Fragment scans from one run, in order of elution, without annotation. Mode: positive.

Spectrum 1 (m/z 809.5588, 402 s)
{"mass_to_charge": [90.0517,147.1210,184.0725,185.0757,192.1770,193.1208,215.1107,479.3073,487.3195,516.3765,617.4512,625.4268,626.5461,759.9303,807.4968,807.5396,807.6040,809.5586], "rel": [1,1,6,1,1,1,1,1,1,1,1,1,1,1,2,1,1,100]}

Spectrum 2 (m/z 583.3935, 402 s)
{"mass_to_charge": [88.1038,93.0194,129.0738,159.1222,189.1289,191.1062,197.1316,262.2490,273.1405,325.2050,334.8510,358.2191,445.3069,568.4993,580.9215,581.3569,581.4001,583.3926], "rel": [5,6,5,5,8,5,5,7,6,5,5,5,5,5,5,22,9,100]}

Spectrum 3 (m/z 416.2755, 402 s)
{"mass_to_charge": [93.0712,105.0682,133.1024,135.1168,151.1530,161.1263,208.1327,222.1951,233.1513,253.2439,293.1967,314.1814,315.2225,349.2438,397.2615,409.2480,414.2795,416.2754], "rel": [8,7,7,9,9,10,7,7,7,8,8,8,9,8,8,7,10,100]}

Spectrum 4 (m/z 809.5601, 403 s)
{"mass_to_charge": [98.9816,161.0972,168.1175,184.0732,185.0770,233.1103,301.1765,335.1675,335.2198,365.1363,509.3124,544.4517,795.5264,805.5123,807.4178,807.4956,807.5590,809.5588], "rel": [1,1,1,7,1,1,1,1,1,1,1,1,1,1,1,2,2,100]}

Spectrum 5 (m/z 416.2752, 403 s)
{"mass_to_charge": [102.0623,107.0886,109.0689,133.1078,177.1219,219.1349,233.1452,248.2062,257.1923,258.2393,261.2002,299.2403,312.2675,395.2269,399.3107,413.3286,414.3182,416.2755], "rel": [12,14,13,12,13,11,13,11,12,11,11,12,12,12,12,11,11,100]}

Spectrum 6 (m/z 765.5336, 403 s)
{"mass_to_charge": [127.0979,142.0724,184.0854,186.9018,195.0016,206.9810,263.1384,317.1884,331.1932,365.1429,561.3392,568.6746,581.4259,651.4118,761.5459,762.4846,763.4572,765.5334], "rel": [1,1,1,1,1,1,1,1,1,1,1,1,1,1,1,1,2,100]}

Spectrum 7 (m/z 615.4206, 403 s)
{"mass_to_charge": [111.0800,145.0860,155.1045,168.0685,178.1302,193.1235,229.1457,258.0795,278.1749,292.1727,337.2233,345.2149,347.2918,401.1906,499.2790,613.3859,613.4114,615.4276], "rel": [13,14,16,16,14,15,13,17,20,14,16,15,16,14,16,24,32,100]}

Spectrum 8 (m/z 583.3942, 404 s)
{"mass_to_charge": [111.0842,156.0172,160.1321,169.1245,187.0867,256.2747,283.1717,314.2770,321.1991,355.3345,375.0847,442.2656,520.3614,575.8667,580.3098,581.3617,581.3779,583.3924], "rel": [4,4,4,5,5,5,5,4,4,5,4,5,4,5,6,10,12,100]}

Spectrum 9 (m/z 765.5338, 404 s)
{"mass_to_charge": [107.0864,167.1032,171.1136,184.0691,247.1359,263.1931,368.2154,406.2845,417.2795,507.2858,551.3292,581.4124,686.2776,707.7744,763.4126,763.4611,763.5042,765.5324], "rel": [1,1,1,1,1,1,1,1,1,1,1,1,1,1,1,1,1,100]}

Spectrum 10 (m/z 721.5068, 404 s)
{"mass_to_charge": [147.1109,173.0894,185.0470,259.1730,263.1318,316.2151,337.1046,401.2260,419.2297,419.2627,493.3247,595.4653,680.4369,717.5208,718.4470,718.4975,719.4550,721.5064], "rel": [1,2,1,1,1,1,1,1,2,1,1,1,1,1,1,2,4,100]}

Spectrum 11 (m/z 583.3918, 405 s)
{"mass_to_charge": [113.0586,125.0617,133.0925,149.1306,211.0990,261.1776,277.7538,286.2112,293.1795,333.2141,379.2745,475.3102,531.8726,539.4660,549.7069,581.3737,581.4119,583.3902], "rel": [3,3,5,4,6,5,4,3,4,3,3,4,3,4,3,5,9,100]}

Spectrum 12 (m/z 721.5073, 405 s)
{"mass_to_charge": [145.1030,155.0821,249.1092,362.1925,363.1936,409.2488,437.2657,465.3368,475.3249,481.3198,484.3786,493.3273,494.5846,563.3826,707.4540,718.5153,719.4606,721.5068], "rel": [1,1,1,1,1,1,1,1,1,1,1,1,1,1,1,1,2,100]}

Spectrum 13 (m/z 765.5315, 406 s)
{"mass_to_charge": [121.1012,123.0926,144.0701,147.0786,153.0959,174.1336,225.1090,269.1979,313.2624,329.2202,423.3167,443.2527,536.3945,540.3530,617.6038,763.4410,763.4987,765.5347], "rel": [4,3,4,4,4,3,4,3,4,3,4,5,3,3,4,5,4,100]}

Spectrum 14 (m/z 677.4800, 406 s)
{"mass_to_charge": [121.0993,131.0867,181.0948,191.1061,249.1154,364.1554,365.1406,367.2201,419.2533,421.2610,532.3909,649.4233,662.4483,674.4594,675.3356,675.4109,675.4659,677.4807], "rel": [1,1,1,1,1,1,1,1,1,1,1,1,1,2,1,2,1,100]}

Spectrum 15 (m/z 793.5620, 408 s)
{"mass_to_charge": [163.0759,184.0725,209.1277,261.1422,323.1537,387.2505,409.3481,465.3441,467.2844,467.3510,469.2890,497.3257,499.2496,722.5172,757.4265,789.5102,791.5186,793.5645], "rel": [3,5,4,5,4,4,4,4,4,4,4,4,4,3,4,7,7,100]}

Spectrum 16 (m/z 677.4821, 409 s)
{"mass_to_charge": [191.1364,211.0930,233.1847,305.1754,322.1621,334.1819,349.2414,359.1725,361.2361,426.2637,469.3212,481.3308,493.3254,519.3551,563.3906,675.4157,675.4634,677.4777], "rel": [4,5,5,5,4,5,5,5,4,5,4,4,5,5,5,6,6,100]}

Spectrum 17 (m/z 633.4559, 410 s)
{"mass_to_charge": [97.0649,111.0428,223.1318,265.1097,317.1676,335.1774,335.2118,337.2256,430.2840,456.3513,475.3496,477.5849,491.2917,623.3598,630.4012,631.3401,631.4196,633.4555], "rel": [2,2,2,2,3,2,2,2,3,2,2,2,2,2,2,3,7,100]}

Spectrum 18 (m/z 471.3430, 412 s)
{"mass_to_charge": [114.1330,119.0843,144.0844,145.0599,147.1199,156.9872,157.0993,161.1325,176.9895,187.1518,191.1753,213.0522,217.2051,257.1856,401.3217,411.3379,469.3191,471.3396], "rel": [13,11,16,11,18,10,10,10,10,11,22,12,13,12,11,11,22,100]}

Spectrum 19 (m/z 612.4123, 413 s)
{"mass_to_charge": [147.0807,203.0539,203.1904,209.1230,233.1143,317.1753,319.2271,325.2199,366.1306,391.3379,409.2671,426.3569,463.9337,499.3221,552.5767,609.3994,610.3946,612.4120], "rel": [4,8,5,5,5,10,5,6,6,6,6,5,4,6,4,9,11,100]}

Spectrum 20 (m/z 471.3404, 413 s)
{"mass_to_charge": [103.0508,138.1299,144.9112,149.1571,160.0889,173.0958,177.1162,183.1150,203.1819,215.0388,229.1421,248.8169,263.1248,295.2663,301.9319,325.2379,469.3235,471.3399], "rel": [20,15,17,16,19,17,15,17,18,17,16,16,16,16,17,17,30,100]}

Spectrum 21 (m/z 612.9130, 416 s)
{"mass_to_charge": [107.0885,163.1112,177.1219,199.1495,203.0497,293.2101,313.2801,316.2222,317.1721,333.1995,401.2594,405.3111,421.3553,423.3223,470.9592,610.4059,611.4094,612.9175], "rel": [11,9,8,8,12,8,7,10,41,8,9,7,6,9,6,12,25,100]}

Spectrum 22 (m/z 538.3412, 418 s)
{"mass_to_charge": [105.0693,111.0884,160.8425,197.0830,235.1413,257.0935,279.1841,356.2760,365.2779,471.3726,487.2980,497.3572,497.4109,497.4548,535.3112,535.3600,536.3417,538.3411], "rel": [5,5,5,5,7,5,5,6,6,8,6,5,5,5,6,15,10,100]}

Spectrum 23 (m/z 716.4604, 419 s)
{"mass_to_charge": [135.1191,187.1513,207.0984,236.1454,250.1573,417.2172,419.2415,421.2577,567.9290,633.4699,655.4154,673.4197,685.9917,712.4113,712.4537,713.4482,714.4611,716.4606], "rel": [6,9,6,6,6,6,7,8,6,9,6,7,6,6,7,21,13,100]}

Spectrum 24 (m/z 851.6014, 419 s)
{"mass_to_charge": [151.0787,167.0185,177.1273,233.1017,277.2153,290.1981,393.3082,439.3268,480.3264,481.3686,527.2835,661.4643,665.4727,796.7910,848.5565,849.5021,849.5609,851.6064], "rel": [6,4,6,4,5,6,4,4,4,6,6,5,4,5,4,4,17,100]}

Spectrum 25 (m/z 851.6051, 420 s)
{"mass_to_charge": [125.0986,138.0601,161.1351,171.1059,260.2145,283.2319,301.1765,314.2770,363.2000,447.2790,467.2685,527.2937,651.4099,663.4624,848.6124,849.5493,849.5933,851.6061], "rel": [3,2,3,4,3,3,3,3,3,3,3,2,3,3,3,3,5,100]}

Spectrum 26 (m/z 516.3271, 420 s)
{"mass_to_charge": [149.0937,199.0962,215.1676,241.1059,243.1561,257.1667,309.2787,321.2398,322.2361,359.2169,361.2397,374.6574,498.3434,499.1635,513.3551,514.3539,514.5220,516.3288], "rel": [9,9,8,13,9,11,13,16,9,11,9,9,12,8,39,50,8,100]}

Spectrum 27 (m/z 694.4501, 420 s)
{"mass_to_charge": [123.1222,139.1135,153.0904,277.8367,301.2524,369.2925,381.2766,401.2395,451.3568,493.2985,679.4624,691.3736,691.4697,692.3727,692.4044,692.4414,692.4770,694.4467], "rel": [5,3,5,4,4,4,4,7,5,5,4,11,18,7,6,7,12,100]}

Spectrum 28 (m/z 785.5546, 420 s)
{"mass_to_charge": [121.1021,184.0761,184.1043,199.0934,211.1411,218.1735,367.2089,435.3165,459.3307,491.2739,513.3533,781.5452,781.9833,782.4694,782.5244,783.4248,783.5293,785.5480], "rel": [6,9,4,4,4,4,6,4,4,5,5,7,4,4,8,6,8,100]}

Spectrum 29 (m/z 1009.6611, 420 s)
{"mass_to_charge": [109.1042,121.1021,171.1103,259.1507,277.2189,354.2371,397.4199,417.2593,430.3085,481.3640,529.3290,714.4902,953.6072,1005.6541,1006.6951,1007.6250,1007.6880,1009.6556], "rel": [13,13,13,13,13,15,13,15,14,14,17,16,13,16,20,15,13,100]}

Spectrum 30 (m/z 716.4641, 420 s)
{"mass_to_charge": [123.0839,125.0573,125.0965,161.1265,241.1584,331.1968,364.2429,401.2314,402.2238,419.2398,421.2290,421.2983,519.3322,655.4136,713.4489,713.5419,714.4585,716.4676], "rel": [15,18,16,15,18,20,18,22,16,23,17,20,16,16,34,16,16,100]}

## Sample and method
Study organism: Homo sapiens
Acquired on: maXis
Study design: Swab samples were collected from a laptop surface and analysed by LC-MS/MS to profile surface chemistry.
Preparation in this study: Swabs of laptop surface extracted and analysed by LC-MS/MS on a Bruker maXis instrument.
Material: laptop surface swab
Setting: laptop surface
Project: laptop v3
Keywords: Laptop
